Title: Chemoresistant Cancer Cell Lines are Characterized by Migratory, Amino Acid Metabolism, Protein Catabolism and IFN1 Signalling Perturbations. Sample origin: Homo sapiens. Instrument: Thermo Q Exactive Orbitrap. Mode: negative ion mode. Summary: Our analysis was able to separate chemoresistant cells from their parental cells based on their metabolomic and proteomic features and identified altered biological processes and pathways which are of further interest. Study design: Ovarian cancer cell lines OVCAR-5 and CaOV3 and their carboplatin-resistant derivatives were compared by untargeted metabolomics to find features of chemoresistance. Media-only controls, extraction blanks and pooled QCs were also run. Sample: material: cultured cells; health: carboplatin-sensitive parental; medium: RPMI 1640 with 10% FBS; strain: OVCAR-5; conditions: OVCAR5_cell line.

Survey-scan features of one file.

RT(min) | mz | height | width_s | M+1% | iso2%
0.21 | 296.797 | 2.4e5 | 11 | - | -
0.27 | 205.800 | 2.7e5 | 5 | - | -
0.27 | 203.860 | 2.6e5 | 19 | - | -
0.27 | 205.858 | 2.3e5 | 16 | - | -
0.28 | 89.024 | 1.7e6 | 9 | - | -
0.28 | 203.802 | 2.4e5 | 5 | - | -
0.39 | 205.795 | 2.3e5 | 5 | - | -
0.53 | 205.800 | 2.5e5 | 8 | - | -
0.63 | 89.024 | 1.6e6 | 14 | - | -
0.74 | 205.805 | 2.4e5 | 20 | - | -
0.80 | 205.800 | 3.0e5 | 4 | - | -
0.80 | 205.858 | 2.6e5 | 25 | - | -
0.80 | 205.816 | 2.6e5 | 40 | - | -
0.80 | 203.802 | 2.5e5 | 8 | - | -
0.83 | 98.967 | 3.4e5 | 22 | - | -
0.85 | 89.024 | 1.7e6 | 13 | - | -
0.88 | 100.985 | 5.8e5 | 56 | - | -
0.91 | 296.797 | 2.5e5 | 8 | - | -
1.03 | 309.173 | 2.3e5 | 9 | - | -
1.04 | 203.814 | 3.4e5 | 63 | - | -
1.04 | 203.802 | 3.2e5 | 5 | - | -
1.04 | 294.709 | 2.7e5 | 15 | - | -
1.18 | 89.024 | 1.6e6 | 38 | - | -
1.18 | 235.170 | 2.5e5 | 27 | - | -
1.48 | 294.737 | 2.6e5 | 8 | - | -
1.54 | 100.985 | 6.2e5 | 91 | - | -
1.65 | 205.816 | 3.0e5 | 24 | - | -
1.67 | 412.626 | 3.7e5 | 9 | - | -
1.68 | 411.693 | 2.3e5 | 17 | - | -
1.74 | 205.867 | 6.3e5 | 21 | - | -
1.74 | 286.802 | 2.7e5 | 5 | - | -
1.74 | 203.808 | 2.5e5 | 36 | - | -
1.85 | 89.024 | 1.6e6 | 22 | - | -
1.89 | 205.799 | 3.0e5 | 8 | - | -
1.92 | 485.591 | 2.7e5 | 26 | - | -
2.02 | 294.737 | 2.4e5 | 11 | - | -
2.05 | 89.024 | 1.7e6 | 11 | - | -
2.09 | 294.730 | 4.0e5 | 152 | - | -
2.27 | 205.816 | 3.0e5 | 52 | - | -
2.35 | 89.024 | 1.6e6 | 18 | - | -
2.35 | 205.812 | 4.1e5 | 70 | - | -
2.35 | 203.814 | 3.5e5 | 48 | - | -
2.50 | 371.218 | 3.8e5 | 86 | - | -
2.61 | 205.794 | 2.4e5 | 6 | - | -
2.62 | 89.024 | 1.8e6 | 15 | - | -
2.62 | 473.631 | 4.3e5 | 47 | - | -
2.64 | 250.817 | 2.3e5 | 30 | - | -
2.65 | 205.805 | 2.4e5 | 6 | - | -
2.71 | 205.800 | 2.6e5 | 5 | - | -
2.71 | 203.802 | 2.4e5 | 6 | - | -
2.79 | 250.817 | 2.7e5 | 5 | - | -
2.82 | 203.814 | 3.5e5 | 12 | - | -
2.83 | 205.794 | 2.3e5 | 13 | - | -
2.96 | 332.676 | 3.6e5 | 9 | - | -
2.97 | 515.327 | 1.0e6 | 9 | 18 | -
2.97 | 94.980 | 5.5e5 | 101 | - | -
2.97 | 835.454 | 2.4e5 | 5 | - | -
2.99 | 793.498 | 6.9e5 | 6 | 45 | -
2.99 | 797.530 | 3.5e5 | 7 | - | -
2.99 | 795.515 | 3.4e5 | 7 | - | -
2.99 | 666.059 | 2.7e5 | 5 | - | -
3.00 | 745.501 | 2.5e6 | 9 | 51 | -
3.00 | 287.142 | 9.7e5 | 10 | 34 | -
3.00 | 719.487 | 9.0e5 | 8 | 49 | -
3.00 | 567.556 | 8.0e5 | 24 | - | -
3.00 | 280.135 | 6.7e5 | 11 | - | -
3.00 | 559.564 | 5.8e5 | 27 | - | -
3.00 | 791.483 | 3.6e5 | 5 | - | -
3.00 | 85.951 | 3.6e5 | 6 | - | -
3.00 | 799.544 | 3.5e5 | 5 | - | -
3.00 | 579.528 | 3.4e5 | 11 | - | -
3.00 | 798.534 | 3.4e5 | 5 | - | -
3.02 | 771.517 | 9.3e5 | 7 | 69 | -
3.02 | 654.491 | 8.7e5 | 13 | - | -
3.02 | 332.174 | 8.7e5 | 11 | - | -
3.02 | 656.489 | 4.4e5 | 11 | - | -
3.02 | 585.203 | 3.9e5 | 11 | - | -
3.03 | 274.627 | 4.2e5 | 8 | - | -
3.03 | 802.558 | 3.1e5 | 8 | - | -
3.03 | 185.105 | 3.0e5 | 6 | - | -
3.03 | 87.394 | 2.3e5 | 5 | - | -
3.05 | 561.562 | 2.0e6 | 55 | - | -
3.05 | 835.531 | 1.3e6 | 7 | 42 | 25
3.05 | 883.532 | 1.3e6 | 8 | 53 | -
3.05 | 859.532 | 1.1e6 | 8 | 52 | -
3.05 | 732.480 | 8.3e5 | 9 | - | -
3.05 | 650.495 | 6.8e5 | 12 | - | -
3.05 | 392.760 | 6.6e5 | 7 | - | -
3.05 | 367.729 | 6.1e5 | 15 | - | -
3.05 | 800.544 | 5.1e5 | 8 | 64 | -
3.05 | 587.201 | 3.5e5 | 12 | - | -
3.05 | 95.730 | 3.4e5 | 6 | - | -
3.05 | 699.449 | 2.8e5 | 5 | - | -
3.05 | 463.264 | 2.7e5 | 6 | - | -
3.06 | 833.516 | 2.5e6 | 7 | 53 | -
3.06 | 565.558 | 1.6e6 | 68 | - | -
3.06 | 490.595 | 1.6e6 | 17 | - | -
3.06 | 885.547 | 1.4e6 | 9 | 50 | -
3.06 | 758.496 | 1.4e6 | 8 | 51 | -
3.06 | 887.562 | 1.2e6 | 8 | 41 | -
3.06 | 571.179 | 1.1e6 | 8 | 29 | 71
3.06 | 812.543 | 6.8e5 | 6 | 45 | -
3.06 | 889.578 | 6.7e5 | 8 | 50 | -
3.06 | 499.379 | 6.0e5 | 7 | - | -
3.06 | 496.589 | 5.6e5 | 12 | - | -
3.06 | 581.526 | 5.3e5 | 13 | - | -
3.06 | 393.373 | 5.2e5 | 8 | - | -
3.06 | 814.558 | 5.0e5 | 8 | 54 | -
3.06 | 784.512 | 4.8e5 | 8 | 66 | -
3.06 | 488.598 | 4.8e5 | 17 | - | -
3.06 | 807.502 | 4.3e5 | 7 | - | -
3.06 | 393.767 | 3.9e5 | 7 | - | -
3.06 | 810.526 | 3.0e5 | 5 | 69 | -
3.06 | 911.561 | 2.6e5 | 5 | - | -
3.06 | 391.357 | 2.3e5 | 7 | - | -
3.08 | 274.126 | 1.0e6 | 18 | - | -
3.08 | 272.119 | 7.1e5 | 13 | - | -
3.08 | 417.210 | 6.1e5 | 10 | - | -
3.08 | 915.596 | 4.3e5 | 5 | - | -
3.08 | 655.421 | 4.0e5 | 6 | - | -
3.09 | 365.342 | 2.0e6 | 9 | 29 | -
3.09 | 652.492 | 1.0e6 | 11 | - | -
3.09 | 259.111 | 9.5e5 | 13 | - | -
3.09 | 337.310 | 8.6e5 | 12 | - | -
3.09 | 379.752 | 5.2e5 | 5 | - | -
3.09 | 733.486 | 4.8e5 | 8 | - | -
3.09 | 396.693 | 4.0e5 | 6 | - | -
3.09 | 1175.774 | 3.9e5 | 5 | 99 | -
3.09 | 808.509 | 3.7e5 | 8 | - | -
3.11 | 535.282 | 2.4e6 | 13 | 37 | -
3.11 | 392.697 | 1.0e6 | 62 | - | -
3.11 | 367.358 | 7.8e5 | 13 | - | -
3.11 | 339.326 | 7.6e5 | 12 | - | -
3.11 | 401.200 | 6.1e5 | 11 | - | -
3.11 | 475.288 | 5.8e5 | 11 | - | -
3.11 | 481.629 | 4.3e5 | 12 | - | -
3.11 | 467.304 | 3.1e5 | 11 | - | -
3.11 | 381.202 | 2.7e5 | 15 | - | -
3.11 | 404.664 | 2.4e5 | 15 | - | -
3.12 | 777.518 | 1.2e6 | 16 | - | -
3.12 | 327.179 | 9.9e5 | 17 | - | -
3.12 | 374.732 | 9.1e5 | 61 | - | -
3.12 | 203.868 | 7.7e5 | 28 | - | -
3.12 | 397.225 | 5.6e5 | 5 | - | -
3.12 | 463.663 | 5.1e5 | 8 | - | -
3.12 | 307.761 | 3.9e5 | 10 | - | -
3.12 | 292.801 | 3.8e5 | 147 | - | -
3.12 | 489.276 | 3.3e5 | 10 | - | -
3.14 | 763.504 | 1.7e6 | 12 | - | -
3.14 | 309.279 | 1.4e6 | 14 | 31 | -
3.14 | 791.535 | 1.0e6 | 20 | - | -
3.14 | 238.108 | 5.1e5 | 18 | - | -
3.14 | 390.699 | 5.1e5 | 12 | - | -
3.14 | 465.662 | 4.8e5 | 5 | - | -
3.14 | 224.802 | 4.3e5 | 5 | - | -
3.14 | 989.670 | 3.2e5 | 5 | - | -
3.14 | 750.538 | 2.9e5 | 8 | - | -
3.15 | 205.867 | 7.8e5 | 20 | - | -
3.15 | 439.230 | 5.2e5 | 6 | - | -
3.15 | 266.119 | 3.9e5 | 12 | - | -
3.17 | 89.024 | 1.8e6 | 34 | - | -
3.17 | 309.173 | 1.6e6 | 17 | - | -
3.17 | 669.475 | 1.5e6 | 15 | - | -
3.17 | 764.509 | 1.3e6 | 29 | 41 | -
3.17 | 394.695 | 7.7e5 | 19 | - | -
3.17 | 465.288 | 5.1e5 | 7 | - | -
3.17 | 230.827 | 4.8e5 | 8 | - | -
3.18 | 683.490 | 1.3e6 | 10 | - | -
3.18 | 372.733 | 6.1e5 | 12 | - | -
3.18 | 697.508 | 6.0e5 | 6 | - | -
3.18 | 341.195 | 5.4e5 | 14 | - | -
3.18 | 221.811 | 4.9e5 | 5 | - | -
3.18 | 337.204 | 4.8e5 | 6 | - | -
3.20 | 722.511 | 8.7e5 | 16 | - | -
3.20 | 295.263 | 5.3e5 | 7 | - | -
3.20 | 325.167 | 5.2e5 | 20 | - | -
3.21 | 376.729 | 9.0e5 | 14 | - | -
3.21 | 844.569 | 8.4e5 | 11 | - | -
3.21 | 183.012 | 7.6e5 | 12 | - | -
3.21 | 387.184 | 6.7e5 | 11 | - | -
3.23 | 337.330 | 6.7e5 | 8 | - | -
3.23 | 766.526 | 6.2e5 | 5 | - | -
3.23 | 741.606 | 5.3e5 | 7 | - | -
3.24 | 255.188 | 2.3e6 | 5 | - | -
3.24 | 255.286 | 2.1e6 | 4 | - | -
3.24 | 532.994 | 1.0e6 | 20 | - | -
3.24 | 655.461 | 8.4e5 | 7 | - | -
3.24 | 563.023 | 7.2e5 | 9 | - | -
3.24 | 790.523 | 6.4e5 | 9 | - | -
3.26 | 353.199 | 9.3e5 | 14 | - | -
3.26 | 373.168 | 9.1e5 | 18 | - | -
3.26 | 509.288 | 7.5e5 | 13 | - | -
3.26 | 372.197 | 6.7e5 | 9 | - | -
3.27 | 343.321 | 2.5e6 | 32 | 28 | -
3.27 | 444.061 | 1.7e6 | 14 | - | -
3.27 | 371.279 | 1.1e6 | 27 | - | -
3.27 | 722.596 | 1.1e6 | 12 | - | -
3.27 | 470.094 | 1.0e6 | 18 | - | -
3.27 | 355.284 | 9.5e5 | 15 | - | -
3.29 | 375.311 | 2.6e6 | 23 | 22 | -
